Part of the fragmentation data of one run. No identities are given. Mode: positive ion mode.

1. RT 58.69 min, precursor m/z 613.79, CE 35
#Mass  INTENSITY
247.099  0.32
391.017  0.16
433.481  0.31
453.239  0.68
509.818  0.41
512.998  0.23
536.311  0.43
546.579  0.36
553.451  0.74
558.162  0.44
568.308  0.24
572.892  0.54
595.408  0.70
605.666  1.00

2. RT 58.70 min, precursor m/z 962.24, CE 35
#Mass  INTENSITY
758.903  1.00

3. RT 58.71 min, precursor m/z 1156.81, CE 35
#Mass  INTENSITY
682.242  0.22
851.231  0.29
1093.368  1.00
1121.837  0.40
1134.406  0.65

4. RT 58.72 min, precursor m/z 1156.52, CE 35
#Mass  INTENSITY
743.167  0.23
805.789  0.16
1084.454  0.92
1097.322  0.16
1119.968  0.21
1133.991  1.00

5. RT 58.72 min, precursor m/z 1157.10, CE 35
#Mass  INTENSITY
359.367  0.07
505.472  0.07
677.756  0.07
742.517  0.14
864.733  0.19
868.304  0.19
1007.647  0.09
1021.643  0.25
1023.587  0.12
1065.393  0.44
1067.866  0.09
1105.162  0.19
1133.630  0.84
1142.234  1.00

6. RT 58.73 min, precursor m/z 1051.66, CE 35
#Mass  INTENSITY
539.559  0.33
805.514  0.24
1032.963  1.00

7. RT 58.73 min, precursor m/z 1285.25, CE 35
#Mass  INTENSITY
393.459  0.24
825.540  0.21
859.734  0.38
876.602  0.37
985.128  0.30
1116.143  0.47
1131.492  0.23
1151.615  0.87
1195.393  0.29
1202.514  0.59
1240.545  0.32
1245.338  0.35
1245.941  1.00
1250.417  0.29

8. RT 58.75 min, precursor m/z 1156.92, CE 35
#Mass  INTENSITY
648.399  0.06
654.622  0.13
982.587  0.27
1016.568  0.21
1034.821  0.02
1069.197  0.23
1084.052  0.53
1118.948  1.00
1120.719  0.03
1138.406  0.08

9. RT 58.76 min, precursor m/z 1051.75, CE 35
#Mass  INTENSITY
767.389  0.04
787.677  0.20
870.400  0.34
987.670  0.10
1020.036  1.00
1022.198  0.84

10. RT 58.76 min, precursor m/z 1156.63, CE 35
#Mass  INTENSITY
475.020  0.39
548.556  0.54
770.593  0.14
1111.417  1.00
1136.590  0.34
1137.737  0.18

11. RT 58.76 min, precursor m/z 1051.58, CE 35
#Mass  INTENSITY
953.062  0.19
960.548  0.32
978.947  0.55
989.627  1.00
1002.896  0.42
1033.341  0.32
1034.219  0.36

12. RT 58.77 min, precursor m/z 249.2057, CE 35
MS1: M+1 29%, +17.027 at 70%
#Mass  INTENSITY
100.859  0.05
116.894  0.12
161.066  0.04
172.969  1.00
193.070  0.02
207.069  0.03
213.146  0.03
221.026  0.03
231.083  0.21

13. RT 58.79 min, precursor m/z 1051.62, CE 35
#Mass  INTENSITY
542.253  0.33
700.034  0.48
1014.561  0.83
1030.967  1.00

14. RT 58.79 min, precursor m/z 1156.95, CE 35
#Mass  INTENSITY
362.878  0.06
418.502  0.03
703.398  0.07
1091.638  0.15
1097.989  0.36
1099.037  0.04
1101.946  0.08
1133.384  1.00

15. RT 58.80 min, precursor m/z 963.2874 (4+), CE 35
#Mass  INTENSITY
900.216  0.06
1137.366  0.13
1207.582  0.07
1922.152  0.13
1935.995  0.08
1955.538  0.10
1967.194  0.09
1976.365  0.06
1983.007  0.08
1986.959  0.11
1992.759  1.00
1994.858  0.16
1996.163  0.09
1998.051  0.17

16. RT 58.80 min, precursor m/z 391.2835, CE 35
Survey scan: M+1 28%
#Mass  INTENSITY
148.853  1.00
150.153  0.35
168.964  0.22
171.099  0.26
236.126  0.19
253.248  0.28
261.203  0.21
261.894  0.30
280.119  0.49
343.294  0.90
344.966  0.24
346.896  0.26
357.300  0.28
374.799  0.48

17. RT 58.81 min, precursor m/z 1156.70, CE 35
#Mass  INTENSITY
503.242  0.10
615.884  0.36
1027.998  0.32
1137.732  0.20
1147.301  1.00

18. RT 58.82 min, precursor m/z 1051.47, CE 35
#Mass  INTENSITY
798.444  0.73
833.111  1.00
885.636  0.80
953.794  0.90
977.379  0.32

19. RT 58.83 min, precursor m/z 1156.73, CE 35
#Mass  INTENSITY
837.294  0.05
871.370  0.93
880.639  0.45
894.445  0.19
944.015  0.10
948.052  0.75
1081.583  0.27
1084.748  1.00

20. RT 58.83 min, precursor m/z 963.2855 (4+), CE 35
#Mass  INTENSITY
919.474  0.12
1207.255  0.11
1873.723  0.72
1894.609  0.65
1927.777  0.19
1938.725  0.15
1944.479  0.52
1970.814  0.09
1979.624  0.22
1985.113  0.13
1991.506  0.18
1992.854  0.27
1996.334  0.07
1998.927  1.00

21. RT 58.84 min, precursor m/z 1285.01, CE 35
#Mass  INTENSITY
571.719  0.07
641.403  0.12
784.874  0.21
949.212  0.12
1151.663  0.31
1196.744  0.32
1208.646  0.31
1218.461  0.67
1244.803  0.38
1245.700  0.33
1264.583  1.00

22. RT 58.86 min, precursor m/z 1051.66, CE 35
#Mass  INTENSITY
576.431  1.00
577.224  0.54
828.133  0.55
849.584  0.49
887.300  0.74

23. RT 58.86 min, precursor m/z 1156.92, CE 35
#Mass  INTENSITY
505.953  0.21
542.977  0.29
958.816  0.28
1007.557  0.26
1039.307  1.00
1095.014  0.81
1103.374  0.66
1113.900  0.57
1130.558  0.75
1138.654  0.37

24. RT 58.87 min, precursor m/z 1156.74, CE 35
#Mass  INTENSITY
492.462  1.00

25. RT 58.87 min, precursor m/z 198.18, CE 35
#Mass  INTENSITY
68.927  0.66
80.941  0.32
95.127  0.20
96.880  1.00
107.011  0.55
110.942  0.35
113.073  0.14
120.112  0.29
120.998  0.86
123.089  0.37
128.092  0.34
151.938  0.23
163.020  0.41
180.217  0.41

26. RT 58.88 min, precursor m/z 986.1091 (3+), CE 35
#Mass  INTENSITY
1838.073  0.47
1895.395  0.36
1897.849  0.23
1921.337  1.00
1948.880  0.32
1951.436  0.21
1960.796  0.84
1966.938  0.45
1969.435  0.16
1972.395  0.22
1974.105  0.22
1975.533  0.18
1977.067  0.40
1984.765  0.17

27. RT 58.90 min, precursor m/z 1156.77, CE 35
#Mass  INTENSITY
428.409  0.74
780.997  0.43
781.737  0.75
852.418  0.59
895.189  0.58
1016.794  0.71
1120.749  1.00
1139.192  0.36

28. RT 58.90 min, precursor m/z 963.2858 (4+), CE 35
#Mass  INTENSITY
919.189  0.04
934.006  0.06
1036.789  0.06
1137.321  0.10
1207.330  0.09
1868.960  0.03
1918.237  0.07
1933.018  0.21
1946.337  0.13
1969.125  0.08
1969.911  1.00
1987.026  0.22
1989.557  0.21
1996.270  0.06

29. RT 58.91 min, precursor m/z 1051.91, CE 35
#Mass  INTENSITY
801.263  1.00
954.757  0.21

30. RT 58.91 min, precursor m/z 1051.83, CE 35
#Mass  INTENSITY
1001.249  1.00
1008.010  0.61
1008.638  0.87
1032.701  0.81

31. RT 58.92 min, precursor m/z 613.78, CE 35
#Mass  INTENSITY
309.172  0.32
424.930  0.52
455.467  1.00
466.090  0.36
495.481  0.18
595.200  0.25

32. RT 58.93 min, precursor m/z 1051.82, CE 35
#Mass  INTENSITY
1033.168  1.00

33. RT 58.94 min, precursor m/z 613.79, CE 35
#Mass  INTENSITY
211.060  0.16
413.187  0.33
426.310  0.37
451.269  0.73
539.111  0.73
555.685  0.28
575.236  0.50
578.329  0.33
596.761  1.00

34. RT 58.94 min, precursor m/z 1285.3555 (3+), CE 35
#Mass  INTENSITY
1413.162  0.28
1890.744  0.44
1908.475  0.77
1917.794  0.51
1927.946  0.77
1935.136  0.26
1945.300  0.27
1946.546  0.28
1953.649  0.70
1968.069  0.25
1985.622  0.47
1986.742  0.25
1987.806  0.27
1988.644  1.00

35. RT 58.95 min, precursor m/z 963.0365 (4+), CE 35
#Mass  INTENSITY
905.842  0.07
1207.360  0.16
1921.497  0.08
1932.325  0.16
1953.113  0.35
1956.513  0.10
1957.847  1.00
1973.269  0.22
1974.456  0.12
1984.883  0.39
1988.955  0.42
1993.112  0.07
1994.193  0.09
1999.754  0.11

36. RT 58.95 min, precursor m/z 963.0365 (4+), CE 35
#Mass  INTENSITY
933.743  0.07
975.395  0.04
1137.277  0.04
1839.015  0.06
1888.532  0.05
1954.147  0.22
1958.181  0.10
1967.677  0.04
1969.073  0.05
1973.170  0.07
1984.096  0.04
1990.118  1.00
1994.276  0.04
1995.665  0.16

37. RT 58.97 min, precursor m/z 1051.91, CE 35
#Mass  INTENSITY
330.172  0.42
421.292  0.42
562.327  0.07
805.889  0.15
941.931  0.43
950.005  0.38
1001.190  1.00
1009.200  0.29
1015.820  0.16

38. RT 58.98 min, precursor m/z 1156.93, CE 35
#Mass  INTENSITY
687.218  0.14
716.618  0.20
777.460  0.18
840.623  0.16
961.746  0.09
1058.620  0.33
1096.540  0.17
1122.565  1.00
1123.227  0.45
1124.097  0.74

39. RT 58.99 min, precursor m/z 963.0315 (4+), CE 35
#Mass  INTENSITY
919.371  0.11
934.108  0.19
1820.951  0.36
1924.056  1.00
1941.351  0.28
1950.675  0.34
1966.026  0.09
1971.096  0.42
1973.605  0.43
1982.254  0.27
1986.534  0.10
1988.428  0.31
1989.057  0.25
1999.748  0.12

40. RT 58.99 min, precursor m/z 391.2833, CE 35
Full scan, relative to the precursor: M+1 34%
#Mass  INTENSITY
137.136  0.19
148.908  1.00
149.920  0.37
166.981  0.88
167.889  0.20
260.784  0.35
278.991  0.34
280.064  0.48
285.114  0.19
328.973  0.57
343.295  0.20
356.784  0.22
374.232  0.63
375.251  0.47

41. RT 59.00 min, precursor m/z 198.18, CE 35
#Mass  INTENSITY
68.955  0.16
72.072  0.17
81.061  0.26
83.016  0.45
95.032  0.26
97.056  0.61
100.020  0.45
110.878  0.53
120.981  0.17
155.833  0.50
157.012  0.63
163.067  0.27
180.109  1.00
180.919  0.18

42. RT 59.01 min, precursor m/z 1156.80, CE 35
#Mass  INTENSITY
742.391  0.14
792.021  0.15
824.672  0.34
838.248  0.14
853.924  0.09
972.750  0.05
1006.702  0.13
1007.968  0.21
1035.080  0.08
1058.360  0.23
1084.598  1.00
1106.522  0.24
1139.838  0.09

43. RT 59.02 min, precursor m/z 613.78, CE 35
#Mass  INTENSITY
276.886  0.36
293.225  0.21
311.388  0.34
346.895  0.16
353.188  0.41
355.441  0.18
401.858  0.36
425.434  0.31
472.956  0.51
483.533  0.31
517.036  0.21
567.392  0.14
594.786  1.00
595.969  0.52

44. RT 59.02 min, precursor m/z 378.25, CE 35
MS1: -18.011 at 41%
#Mass  INTENSITY
127.075  0.19
144.976  0.11
183.094  0.11
185.140  0.12
216.829  0.56
257.281  0.16
289.755  0.11
313.221  0.21
314.956  0.11
329.178  0.19
337.074  0.13
343.218  0.27
359.828  0.97
360.997  1.00

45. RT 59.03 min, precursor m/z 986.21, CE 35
#Mass  INTENSITY
742.954  0.34
743.724  0.38
855.317  0.39
871.366  0.43
890.625  0.32
917.992  0.64
937.876  1.00
940.552  0.29

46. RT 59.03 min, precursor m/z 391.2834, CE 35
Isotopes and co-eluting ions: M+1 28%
#Mass  INTENSITY
148.858  0.74
150.085  0.33
164.866  0.14
167.094  0.33
168.150  0.15
225.111  0.15
261.033  0.29
279.003  0.18
279.873  0.26
329.124  0.26
343.156  0.25
356.684  0.30
372.882  0.12
374.338  1.00

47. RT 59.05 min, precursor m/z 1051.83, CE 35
#Mass  INTENSITY
696.218  0.11
897.895  0.22
934.711  1.00
968.235  0.73
979.235  0.16
1007.346  0.24

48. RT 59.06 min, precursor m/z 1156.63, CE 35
#Mass  INTENSITY
418.761  0.29
775.484  0.60
930.962  1.00
1096.117  0.58

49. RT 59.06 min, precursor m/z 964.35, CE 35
#Mass  INTENSITY
722.440  0.32
782.736  0.16
820.790  0.42
851.853  0.19
871.633  0.14
891.981  0.28
899.011  0.31
900.341  0.51
901.264  0.32
910.643  0.39
922.669  0.31
929.664  0.15
934.334  0.91
939.880  1.00

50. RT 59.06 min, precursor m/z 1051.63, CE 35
#Mass  INTENSITY
749.421  1.00
953.532  0.40
957.070  0.42
1013.206  0.57
1026.636  0.54

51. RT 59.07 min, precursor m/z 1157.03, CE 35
#Mass  INTENSITY
501.419  0.35
682.728  0.44
840.379  0.17
1081.882  0.79
1121.269  0.17
1138.692  1.00

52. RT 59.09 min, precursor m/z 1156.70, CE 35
#Mass  INTENSITY
363.291  0.05
630.039  0.08
704.313  0.15
1048.545  1.00
1083.842  0.73
1110.674  0.12
1130.719  0.07
1138.295  0.11

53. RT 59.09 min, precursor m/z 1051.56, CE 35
#Mass  INTENSITY
405.377  0.18
868.048  0.10
885.724  0.31
955.330  0.12
1015.488  0.18
1032.919  1.00
1042.813  0.46

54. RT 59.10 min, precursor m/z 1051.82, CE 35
#Mass  INTENSITY
889.661  0.37
1015.287  1.00

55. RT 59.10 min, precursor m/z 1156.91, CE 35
#Mass  INTENSITY
491.214  0.06
551.584  0.16
600.850  0.07
731.170  0.23
738.168  0.06
743.870  0.05
986.596  0.06
1088.312  0.32
1122.842  1.00
1138.265  0.10

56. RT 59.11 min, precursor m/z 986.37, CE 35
#Mass  INTENSITY
433.711  0.22
496.158  0.21
577.195  0.49
615.395  0.17
649.389  0.20
742.559  0.47
864.739  0.17
902.923  1.00
904.339  0.37
937.190  0.90
942.244  0.25
948.771  0.58
950.046  0.20
960.855  0.82

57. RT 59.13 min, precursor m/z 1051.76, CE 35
#Mass  INTENSITY
591.378  0.34
840.576  0.12
844.792  0.14
870.754  0.08
879.050  0.23
956.670  1.00
960.578  0.70
996.607  0.21

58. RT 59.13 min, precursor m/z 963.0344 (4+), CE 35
#Mass  INTENSITY
1207.273  0.08
1867.073  0.08
1887.705  0.20
1901.300  0.13
1916.290  0.07
1924.550  0.27
1940.256  0.09
1957.349  1.00
1963.968  0.15
1969.749  0.11
1971.267  0.25
1973.782  0.11
1981.646  0.10
1982.674  0.09

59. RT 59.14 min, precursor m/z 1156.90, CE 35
#Mass  INTENSITY
439.392  0.08
478.257  0.08
658.212  0.60
666.027  0.27
743.410  0.42
899.189  0.17
1026.964  0.38
1028.031  0.13
1052.806  0.07
1080.766  0.54
1087.919  0.19
1094.710  1.00
1139.137  0.31

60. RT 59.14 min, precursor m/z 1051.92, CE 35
#Mass  INTENSITY
772.810  0.04
825.703  0.53
841.562  0.20
869.462  0.34
923.756  0.16
964.992  0.12
966.343  0.39
985.457  0.13
1020.351  1.00
1034.587  0.15
1038.065  0.30

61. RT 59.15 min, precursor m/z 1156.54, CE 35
#Mass  INTENSITY
474.752  0.24
540.499  0.14
601.252  0.09
1004.154  0.26
1053.577  0.43
1078.320  0.85
1084.258  0.94
1119.562  1.00

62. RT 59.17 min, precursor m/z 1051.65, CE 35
#Mass  INTENSITY
482.720  0.39
491.412  0.25
645.562  1.00
987.215  0.73
997.299  0.43
1015.328  0.36
1032.838  0.20

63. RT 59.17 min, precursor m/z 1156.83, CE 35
#Mass  INTENSITY
441.126  0.07
841.554  0.13
917.303  0.27
921.880  0.07
1095.526  0.34
1133.179  1.00
1142.163  0.16

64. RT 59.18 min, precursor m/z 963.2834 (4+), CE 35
#Mass  INTENSITY
905.776  0.32
919.477  0.56
934.047  0.48
1137.309  0.27
1207.414  0.52
1836.817  0.47
1881.621  0.27
1949.370  0.33
1961.078  1.00
1975.502  0.29
1987.142  0.27
1990.586  0.25
1995.444  0.64
1997.706  0.58

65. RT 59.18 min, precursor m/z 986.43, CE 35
#Mass  INTENSITY
464.334  0.19
535.492  0.07
625.732  0.07
726.115  0.05
754.207  1.00
825.832  0.18
865.044  0.37
896.879  0.12
906.151  0.24
965.085  0.14
966.225  0.61

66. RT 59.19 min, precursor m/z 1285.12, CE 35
#Mass  INTENSITY
585.290  0.35
732.390  0.37
912.405  0.29
1029.827  0.51
1096.652  0.43
1151.895  0.34
1182.176  0.34
1187.665  0.33
1195.472  0.60
1196.920  0.50
1236.588  0.61
1245.554  0.93
1261.202  1.00
1264.691  0.28

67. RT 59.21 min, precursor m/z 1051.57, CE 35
#Mass  INTENSITY
562.151  0.23
743.159  0.18
855.558  0.08
933.295  0.20
990.609  1.00
1004.663  0.22

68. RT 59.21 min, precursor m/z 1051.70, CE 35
#Mass  INTENSITY
297.270  0.95
342.144  1.00
709.252  0.90
1011.341  0.61

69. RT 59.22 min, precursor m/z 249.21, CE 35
#Mass  INTENSITY
101.014  0.03
116.924  0.16
131.018  0.02
172.939  1.00
174.848  0.08
191.175  0.03
231.103  0.17

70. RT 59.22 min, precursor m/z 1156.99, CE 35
#Mass  INTENSITY
633.154  0.18
664.372  0.04
731.901  0.03
852.439  0.03
892.496  0.08
922.957  0.02
938.675  0.08
1101.603  0.17
1119.844  0.19
1122.652  0.28
1131.649  1.00

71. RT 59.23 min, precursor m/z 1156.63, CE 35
#Mass  INTENSITY
642.966  0.30
841.952  0.14
882.067  1.00
945.662  0.35
1094.752  0.44
1137.889  0.75

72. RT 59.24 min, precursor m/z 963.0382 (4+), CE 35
#Mass  INTENSITY
900.248  0.05
1207.177  0.08
1928.197  0.08
1940.181  0.06
1953.488  0.22
1973.774  1.00
1975.262  0.06
1978.117  0.14
1978.923  0.06
1985.814  0.09
1988.052  0.07
1990.999  0.40
1991.803  0.06
1997.271  0.07

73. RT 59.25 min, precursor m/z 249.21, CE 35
#Mass  INTENSITY
100.894  0.03
114.905  0.30
116.851  0.06
172.986  1.00
175.021  0.09
182.889  0.04
190.826  0.08
220.950  0.03
231.079  0.21

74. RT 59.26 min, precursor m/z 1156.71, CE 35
#Mass  INTENSITY
700.567  0.19
858.329  0.54
966.205  0.52
1084.601  0.39
1090.071  1.00

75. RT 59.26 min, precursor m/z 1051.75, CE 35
#Mass  INTENSITY
971.275  0.76
996.846  0.22
1029.497  1.00
1033.103  0.15

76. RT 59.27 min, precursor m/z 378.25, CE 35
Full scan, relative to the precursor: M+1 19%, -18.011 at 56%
#Mass  INTENSITY
125.134  0.22
149.105  0.56
209.206  0.25
222.868  0.21
289.044  0.71
290.950  0.29
297.353  0.25
311.365  0.23
324.899  0.43
329.411  0.57
336.860  0.42
342.850  0.44
359.415  0.36
361.134  1.00

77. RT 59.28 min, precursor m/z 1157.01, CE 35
#Mass  INTENSITY
454.234  0.43
653.596  0.24
731.111  0.74
824.468  0.41
882.155  0.27
958.645  0.34
992.484  0.37
1046.004  0.30
1076.115  1.00
1084.318  0.38
1085.204  0.88
1087.043  0.22
1094.365  0.28
1128.943  0.19

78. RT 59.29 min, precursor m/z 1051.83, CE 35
#Mass  INTENSITY
335.780  0.56
947.069  1.00

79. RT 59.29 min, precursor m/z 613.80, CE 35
#Mass  INTENSITY
292.940  0.14
311.255  0.31
331.247  0.28
369.354  0.23
400.962  0.16
455.022  0.13
483.406  0.12
539.706  0.12
543.582  0.53
558.924  0.11
567.374  0.18
577.092  0.41
595.072  1.00
600.300  0.51

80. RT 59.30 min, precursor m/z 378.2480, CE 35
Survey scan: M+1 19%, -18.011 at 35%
#Mass  INTENSITY
121.070  0.13
126.932  0.10
137.104  0.13
152.892  0.10
160.904  0.10
171.222  0.10
173.052  0.20
217.012  0.10
312.901  0.12
325.044  0.10
328.949  0.10
342.751  0.36
360.306  1.00
361.177  0.59

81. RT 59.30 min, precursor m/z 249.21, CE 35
#Mass  INTENSITY
87.018  0.03
172.971  1.00
174.843  0.06
189.003  0.05
191.234  0.10
202.934  0.03
207.844  0.07
210.850  0.02
221.184  0.04
231.231  0.18

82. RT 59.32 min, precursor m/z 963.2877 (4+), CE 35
#Mass  INTENSITY
919.507  0.22
933.799  0.32
1036.891  0.23
1137.154  0.24
1207.244  0.34
1207.897  0.16
1849.413  0.25
1901.617  0.38
1939.407  1.00
1952.420  0.93
1960.714  0.19
1970.205  0.25
1971.887  0.27
1981.293  0.63

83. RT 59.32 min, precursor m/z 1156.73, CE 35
#Mass  INTENSITY
758.624  0.21
974.890  0.16
989.575  1.00
998.280  0.49
1013.804  0.40
1084.490  0.25
1086.768  0.31
1097.985  0.24
1098.858  0.29
1134.472  0.63
1137.422  0.21

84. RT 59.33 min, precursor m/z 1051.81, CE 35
#Mass  INTENSITY
1023.965  1.00

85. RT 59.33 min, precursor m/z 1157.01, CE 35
#Mass  INTENSITY
409.902  0.07
411.374  0.05
420.908  0.15
625.484  0.10
760.609  0.05
909.005  0.09
983.461  0.37
995.076  0.19
1085.172  0.50
1127.870  1.00

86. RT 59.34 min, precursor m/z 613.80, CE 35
#Mass  INTENSITY
375.203  0.41
397.120  0.75
404.186  0.25
447.703  0.38
455.403  0.28
475.117  0.40
487.193  0.66
519.074  0.31
527.111  0.62
540.864  0.71
569.576  0.58
591.392  0.41
595.054  1.00
599.040  0.28

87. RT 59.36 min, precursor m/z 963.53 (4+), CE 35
#Mass  INTENSITY
900.474  0.17
1137.255  0.30
1207.419  0.35
1934.778  0.12
1938.385  0.21
1944.078  0.20
1956.497  0.25
1961.376  0.65
1966.224  0.14
1968.817  0.33
1980.412  0.20
1982.485  0.21
1991.247  0.58
1996.201  1.00

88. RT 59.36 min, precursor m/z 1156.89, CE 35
#Mass  INTENSITY
347.150  0.87
874.492  0.28
890.570  0.11
994.343  0.08
1048.321  0.35
1065.927  0.57
1075.056  1.00
1110.797  0.85
1133.631  0.28

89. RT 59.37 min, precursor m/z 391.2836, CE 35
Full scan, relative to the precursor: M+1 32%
#Mass  INTENSITY
113.131  0.30
123.066  0.30
149.047  0.80
167.922  0.26
185.221  0.39
218.943  0.42
261.197  1.00
275.150  0.27
280.282  0.64
285.193  0.51
296.103  0.25
356.704  0.74
374.356  0.65
375.134  0.74

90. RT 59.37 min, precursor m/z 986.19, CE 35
#Mass  INTENSITY
513.474  0.03
651.101  0.10
653.756  0.29
857.295  0.29
866.312  0.09
882.420  0.31
928.093  0.09
944.967  0.04
947.863  0.06
951.803  0.04
967.813  0.07
968.494  0.06
969.366  1.00
974.080  0.04

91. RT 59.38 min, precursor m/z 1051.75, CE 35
#Mass  INTENSITY
434.097  0.08
991.589  0.09
999.417  1.00
1028.422  0.09
1038.781  0.07

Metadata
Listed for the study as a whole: food metagenome, blank sample
Instrument: LTQ-FT (Thermo Fisher Scientific)
Sample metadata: food: Yogurt; organism: food metagenome
Study: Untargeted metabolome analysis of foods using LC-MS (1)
